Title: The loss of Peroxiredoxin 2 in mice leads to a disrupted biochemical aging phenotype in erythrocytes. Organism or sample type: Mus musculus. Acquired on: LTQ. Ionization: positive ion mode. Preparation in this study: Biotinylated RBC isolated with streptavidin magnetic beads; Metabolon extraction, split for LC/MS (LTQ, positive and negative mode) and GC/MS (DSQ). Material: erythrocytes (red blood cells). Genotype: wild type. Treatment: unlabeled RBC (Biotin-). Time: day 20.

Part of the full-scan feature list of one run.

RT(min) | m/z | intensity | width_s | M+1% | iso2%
4.78 | 647.9 | 3.0e5 | 3 | 47 | 14
4.78 | 647.0 | 2.7e5 | 2 | - | -
4.78 | 656.8 | 1.8e5 | 2 | - | -
4.78 | 551.0 | 1.5e5 | 2 | - | -
4.78 | 640.2 | 1.4e5 | 2 | - | -
4.78 | 643.6 | 1.2e5 | 2 | - | -
4.78 | 543.3 | 1.1e5 | 2 | - | -
4.78 | 652.3 | 1.1e5 | 2 | - | -
4.79 | 664.7 | 3.0e5 | 2 | 61 | -
4.79 | 655.9 | 2.4e5 | 2 | - | -
4.79 | 557.7 | 2.1e5 | 1 | - | -
4.79 | 549.7 | 1.7e5 | 2 | - | -
4.79 | 666.7 | 1.5e5 | 2 | 21 | -
4.79 | 657.7 | 1.4e5 | 2 | 58 | -
4.79 | 171.2 | 1.0e5 | 2 | - | -
4.79 | 188.0 | 9.5e4 | 2 | - | -
4.79 | 673.6 | 2.9e5 | 2 | - | -
4.79 | 674.5 | 2.3e5 | 2 | - | -
4.79 | 564.3 | 2.2e5 | 2 | - | -
4.79 | 683.1 | 1.9e5 | 3 | - | -
4.79 | 558.6 | 1.6e5 | 2 | 33 | 27
4.79 | 661.2 | 9.6e4 | 2 | 65 | -
4.79 | 158.2 | 9.0e4 | 2 | - | -
4.80 | 682.3 | 3.9e5 | 1 | 54 | 22
4.80 | 572.4 | 2.8e5 | 2 | 56 | -
4.80 | 565.0 | 2.2e5 | 2 | 54 | -
4.80 | 571.5 | 2.0e5 | 2 | - | -
4.80 | 675.4 | 2.0e5 | 2 | - | -
4.80 | 687.8 | 1.6e5 | 2 | - | -
4.80 | 678.7 | 1.5e5 | 2 | 30 | -
4.80 | 670.2 | 1.3e5 | 2 | - | -
4.80 | 566.7 | 1.1e5 | 2 | 43 | -
4.80 | 848.4 | 1.1e5 | 2 | 41 | -
4.81 | 691.1 | 3.8e5 | 2 | 66 | -
4.81 | 579.5 | 3.6e5 | 2 | - | -
4.81 | 700.9 | 2.5e5 | 2 | - | -
4.81 | 684.4 | 1.9e5 | 2 | - | -
4.81 | 256.1 | 1.7e5 | 2 | 23 | -
4.81 | 244.1 | 1.3e5 | 2 | - | -
4.81 | 696.4 | 1.3e5 | 2 | - | -
4.81 | 568.8 | 1.1e5 | 4 | - | -
4.81 | 680.3 | 1.1e5 | 2 | - | -
4.81 | 581.7 | 1.1e5 | 2 | - | -
4.81 | 860.2 | 9.9e4 | 3 | - | -
4.81 | 870.2 | 9.4e4 | 2 | - | -
4.81 | 699.9 | 3.5e5 | 2 | - | -
4.81 | 593.6 | 3.4e5 | 2 | - | -
4.81 | 708.7 | 3.1e5 | 1 | - | -
4.81 | 587.1 | 3.1e5 | 2 | 60 | -
4.81 | 583.6 | 2.0e5 | 2 | 51 | -
4.81 | 701.7 | 1.9e5 | 2 | - | -
4.81 | 576.1 | 1.2e5 | 2 | - | -
4.81 | 697.4 | 1.2e5 | 2 | - | -
4.81 | 698.4 | 1.1e5 | 2 | - | -
4.81 | 726.7 | 9.8e4 | 2 | - | -
4.81 | 686.2 | 8.9e4 | 2 | 53 | -
4.82 | 594.3 | 6.0e5 | 1 | 28 | 18
4.82 | 601.0 | 5.9e5 | 2 | 45 | -
4.82 | 717.5 | 4.1e5 | 2 | - | -
4.82 | 718.4 | 3.4e5 | 2 | - | -
4.82 | 602.6 | 2.8e5 | 2 | 32 | -
4.82 | 709.6 | 2.6e5 | 2 | 63 | -
4.82 | 714.0 | 2.3e5 | 2 | 31 | -
4.82 | 590.9 | 1.4e5 | 1 | - | -
4.82 | 605.9 | 1.2e5 | 2 | - | -
4.82 | 598.2 | 1.2e5 | 2 | - | -
4.82 | 892.4 | 1.2e5 | 2 | 52 | -
4.82 | 715.9 | 1.0e5 | 3 | - | -
4.82 | 722.8 | 1.0e5 | 2 | 49 | -
4.82 | 705.5 | 1.0e5 | 3 | - | -
4.82 | 599.4 | 9.9e4 | 2 | - | -
4.82 | 703.6 | 9.4e4 | 2 | - | -
4.82 | 448.1 | 9.3e4 | 2 | 38 | 26
4.82 | 589.6 | 8.5e4 | 4 | - | -
4.83 | 616.4 | 1.5e6 | 2 | 38 | 11
4.83 | 615.6 | 4.6e5 | 2 | - | -
4.83 | 608.3 | 3.8e5 | 2 | - | -
4.83 | 726.3 | 3.7e5 | 2 | 73 | -
4.83 | 735.1 | 2.4e5 | 2 | - | -
4.83 | 610.0 | 2.4e5 | 2 | - | -
4.83 | 735.9 | 2.2e5 | 2 | - | -
4.83 | 605.3 | 1.9e5 | 2 | - | -
4.83 | 614.3 | 1.7e5 | 2 | - | -
4.83 | 620.4 | 1.2e5 | 2 | - | -
4.83 | 721.4 | 8.7e4 | 2 | - | -
4.83 | 631.1 | 4.7e5 | 1 | 40 | 15
4.83 | 623.0 | 4.3e5 | 2 | - | -
4.83 | 744.0 | 3.4e5 | 2 | 53 | 29
4.83 | 623.8 | 3.1e5 | 2 | - | -
4.83 | 624.6 | 2.8e5 | 2 | - | -
4.83 | 752.8 | 2.5e5 | 2 | - | -
4.83 | 753.7 | 2.1e5 | 2 | 74 | -
4.83 | 925.3 | 1.1e5 | 1 | - | -
4.83 | 611.4 | 8.8e4 | 1 | - | -
4.83 | 733.5 | 8.3e4 | 2 | - | -
4.84 | 637.6 | 5.2e5 | 2 | 57 | 28
4.84 | 630.3 | 4.6e5 | 2 | - | -
4.84 | 646.5 | 2.6e5 | 2 | 52 | -
4.84 | 761.5 | 2.2e5 | 2 | - | -
4.84 | 762.4 | 1.9e5 | 2 | 68 | -
4.84 | 555.4 | 1.3e5 | 2 | - | -
4.84 | 642.2 | 1.1e5 | 2 | - | -
4.84 | 635.5 | 1.1e5 | 2 | - | -
4.84 | 643.9 | 1.1e5 | 2 | - | -
4.84 | 626.3 | 8.7e4 | 2 | - | -
4.84 | 228.2 | 8.3e4 | 2 | - | -
4.85 | 645.0 | 3.3e5 | 2 | 67 | -
4.85 | 652.4 | 2.9e5 | 2 | - | -
4.85 | 562.3 | 2.0e5 | 2 | - | -
4.85 | 781.3 | 1.7e5 | 1 | - | -
4.85 | 649.5 | 1.4e5 | 2 | 43 | -
4.85 | 779.1 | 1.4e5 | 2 | - | -
4.85 | 556.3 | 1.4e5 | 2 | - | -
4.85 | 772.4 | 1.2e5 | 2 | 16 | -
4.85 | 643.0 | 1.2e5 | 2 | - | -
4.85 | 667.9 | 1.1e5 | 2 | - | -
4.85 | 557.1 | 8.9e4 | 2 | - | -
4.85 | 574.7 | 3.5e5 | 2 | 45 | -
4.85 | 659.7 | 3.4e5 | 2 | - | -
4.85 | 674.5 | 2.9e5 | 1 | 48 | -
4.85 | 660.6 | 2.6e5 | 2 | 43 | -
4.85 | 668.5 | 2.4e5 | 1 | 24 | -
4.85 | 580.6 | 2.3e5 | 2 | 59 | -
4.85 | 568.0 | 2.0e5 | 2 | - | -
4.85 | 787.9 | 1.8e5 | 2 | - | -
4.85 | 796.9 | 1.6e5 | 2 | - | -
4.85 | 797.9 | 1.4e5 | 2 | 74 | -
4.85 | 662.7 | 8.3e4 | 2 | - | -
4.86 | 688.9 | 1.7e5 | 1 | 68 | -
4.86 | 581.2 | 1.6e5 | 2 | - | -
4.86 | 588.5 | 1.4e5 | 3 | - | -
4.86 | 587.6 | 1.3e5 | 2 | - | -
4.86 | 671.7 | 1.2e5 | 2 | 55 | -
4.87 | 606.6 | 1.6e5 | 3 | - | -
4.87 | 612.8 | 1.6e5 | 4 | - | -
4.87 | 600.2 | 1.4e5 | 2 | - | -
4.87 | 593.4 | 1.2e5 | 3 | - | -
4.87 | 594.3 | 1.0e5 | 2 | - | -
4.87 | 703.6 | 9.7e4 | 2 | 61 | -
4.87 | 697.1 | 9.5e4 | 2 | - | -
4.87 | 696.3 | 9.2e4 | 2 | - | -
4.87 | 718.9 | 8.5e4 | 2 | - | -
4.90 | 186.2 | 4.7e5 | 2 | 20 | -
4.91 | 394.4 | 1.2e5 | 7 | - | -
4.92 | 225.2 | 1.5e5 | 2 | - | -
4.93 | 344.3 | 1.8e5 | 2 | 27 | -
4.94 | 288.3 | 2.2e5 | 2 | 28 | -
4.94 | 542.2 | 8.9e4 | 2 | 32 | 21
4.94 | 547.3 | 8.2e4 | 2 | 42 | -
4.97 | 346.1 | 1.3e5 | 2 | - | -
4.97 | 347.1 | 1.2e5 | 2 | - | -
4.98 | 411.4 | 1.0e5 | 6 | 22 | -
5.04 | 811.1 | 2.4e5 | 2 | 54 | -
5.04 | 332.4 | 1.8e5 | 2 | 30 | -
5.04 | 248.0 | 1.6e5 | 2 | - | -
5.04 | 231.1 | 1.2e5 | 2 | - | -
5.04 | 431.4 | 1.0e5 | 2 | - | -
5.04 | 253.2 | 8.7e4 | 2 | - | -
5.04 | 104.2 | 8.7e4 | 2 | - | -
5.04 | 292.1 | 3.8e5 | 2 | 19 | -
5.04 | 297.3 | 1.7e5 | 2 | 20 | -
5.04 | 394.5 | 1.5e5 | 4 | - | -
5.04 | 316.3 | 9.0e4 | 3 | - | -
5.05 | 372.4 | 9.7e4 | 2 | 38 | -
5.07 | 300.2 | 3.5e5 | 2 | 25 | -
5.07 | 232.1 | 2.6e5 | 2 | - | -
5.07 | 264.0 | 1.8e5 | 2 | 23 | -
5.07 | 269.2 | 1.6e5 | 2 | 25 | -
5.07 | 215.1 | 1.2e5 | 2 | - | -
5.07 | 398.3 | 1.1e5 | 2 | - | -
5.08 | 254.1 | 1.3e5 | 2 | - | -
5.08 | 234.1 | 1.1e5 | 4 | - | -
5.08 | 291.2 | 1.0e5 | 2 | - | -
5.08 | 285.9 | 9.9e4 | 2 | - | -
5.08 | 237.2 | 8.7e4 | 3 | 26 | -
5.09 | 302.3 | 6.0e5 | 2 | 23 | -
5.09 | 424.4 | 2.0e5 | 1 | 35 | -
5.09 | 448.4 | 1.6e5 | 2 | 38 | -
5.09 | 453.9 | 1.0e5 | 7 | 36 | -
5.10 | 432.0 | 3.8e6 | 2 | 23 | 5
5.10 | 437.2 | 6.8e5 | 2 | 28 | -
5.10 | 474.0 | 2.8e5 | 2 | 30 | 10
5.10 | 446.2 | 1.0e5 | 2 | 39 | -
5.10 | 149.1 | 8.5e4 | 2 | - | -
5.10 | 431.4 | 2.3e5 | 3 | - | -
5.10 | 239.2 | 9.5e4 | 3 | - | -
5.10 | 217.1 | 9.4e4 | 4 | - | -
5.11 | 400.4 | 1.4e6 | 2 | 29 | 6
5.11 | 165.0 | 9.9e4 | 20 | - | -
5.12 | 426.4 | 7.9e5 | 1 | 26 | -
5.12 | 102.2 | 4.3e5 | 146 | - | -
5.12 | 417.2 | 2.7e5 | 2 | 41 | -
5.12 | 416.1 | 1.8e5 | 2 | - | -
5.12 | 415.3 | 9.2e4 | 4 | - | -
5.14 | 262.0 | 3.0e6 | 1 | 16 | 2
5.14 | 245.1 | 1.4e6 | 1 | - | -
5.14 | 267.2 | 8.3e5 | 1 | 20 | -
5.14 | 684.8 | 2.0e5 | 1 | 30 | -
5.14 | 216.1 | 1.3e5 | 2 | - | -
5.14 | 367.3 | 8.8e4 | 2 | - | -
